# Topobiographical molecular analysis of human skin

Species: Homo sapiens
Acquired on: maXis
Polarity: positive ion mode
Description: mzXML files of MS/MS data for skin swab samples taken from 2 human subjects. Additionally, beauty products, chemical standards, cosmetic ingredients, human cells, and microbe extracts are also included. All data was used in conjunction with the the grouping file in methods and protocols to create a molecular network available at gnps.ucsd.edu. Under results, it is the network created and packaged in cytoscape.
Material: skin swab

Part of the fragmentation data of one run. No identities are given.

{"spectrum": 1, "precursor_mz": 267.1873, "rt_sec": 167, "peakList": [[123.080,13],[130.071,17],[141.091,16],[151.072,14],[159.118,14],[186.081,16],[193.087,19],[249.112,17],[265.105,61],[265.141,100]]}

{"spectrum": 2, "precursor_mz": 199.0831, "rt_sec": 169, "peakList": [[97.027,14],[107.088,11],[123.044,19],[125.022,16],[140.047,100],[155.069,22],[155.104,11],[179.106,14],[181.047,18],[197.068,11]]}

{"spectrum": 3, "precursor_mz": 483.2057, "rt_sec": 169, "peakList": [[140.048,9],[151.037,8],[153.055,14],[169.047,5],[181.049,100],[182.052,13],[199.060,14],[231.066,14],[325.091,6],[343.102,13]]}

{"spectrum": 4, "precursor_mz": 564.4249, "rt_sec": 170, "peakList": [[133.085,15],[167.065,10],[177.111,15],[221.138,9],[265.162,9],[307.153,14],[308.158,9],[337.102,24],[547.332,100],[548.337,33]]}

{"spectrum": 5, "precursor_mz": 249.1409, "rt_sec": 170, "peakList": [[115.054,100],[117.070,69],[128.061,38],[129.069,85],[131.047,38],[144.056,41],[157.066,65],[159.082,40],[187.075,69],[231.102,46]]}

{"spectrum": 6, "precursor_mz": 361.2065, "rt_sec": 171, "peakList": [[137.061,20],[163.074,100],[167.069,23],[181.085,23],[189.091,29],[285.112,20],[311.132,19],[317.143,18],[331.149,18],[343.150,32]]}

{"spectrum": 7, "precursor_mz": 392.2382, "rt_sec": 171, "peakList": [[161.057,10],[172.059,26],[178.073,10],[190.070,9],[242.133,14],[253.091,9],[260.150,100],[261.151,10],[285.107,10],[373.129,10]]}

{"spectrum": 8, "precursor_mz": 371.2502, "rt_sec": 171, "peakList": [[167.111,9],[177.161,17],[225.116,9],[243.020,8],[245.137,12],[270.129,8],[299.126,8],[319.194,8],[333.162,8],[369.224,100]]}

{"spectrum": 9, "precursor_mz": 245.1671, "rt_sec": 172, "peakList": [[97.102,18],[125.096,100],[135.079,22],[149.092,21],[167.108,23],[171.101,95],[189.112,55],[190.116,21],[211.133,48],[227.127,25]]}

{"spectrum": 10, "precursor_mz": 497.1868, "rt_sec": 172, "peakList": [[129.102,7],[140.046,5],[153.055,8],[181.050,100],[182.054,19],[199.061,18],[267.161,6],[325.093,16],[343.102,27],[495.187,6]]}

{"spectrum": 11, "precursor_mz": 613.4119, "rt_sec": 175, "peakList": [[151.038,70],[210.077,79],[239.019,60],[243.122,91],[267.156,100],[275.126,60],[289.108,65],[417.145,60],[435.158,65],[537.177,65]]}

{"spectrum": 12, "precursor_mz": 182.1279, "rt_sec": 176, "peakList": [[107.070,18],[163.133,100],[164.137,10]]}
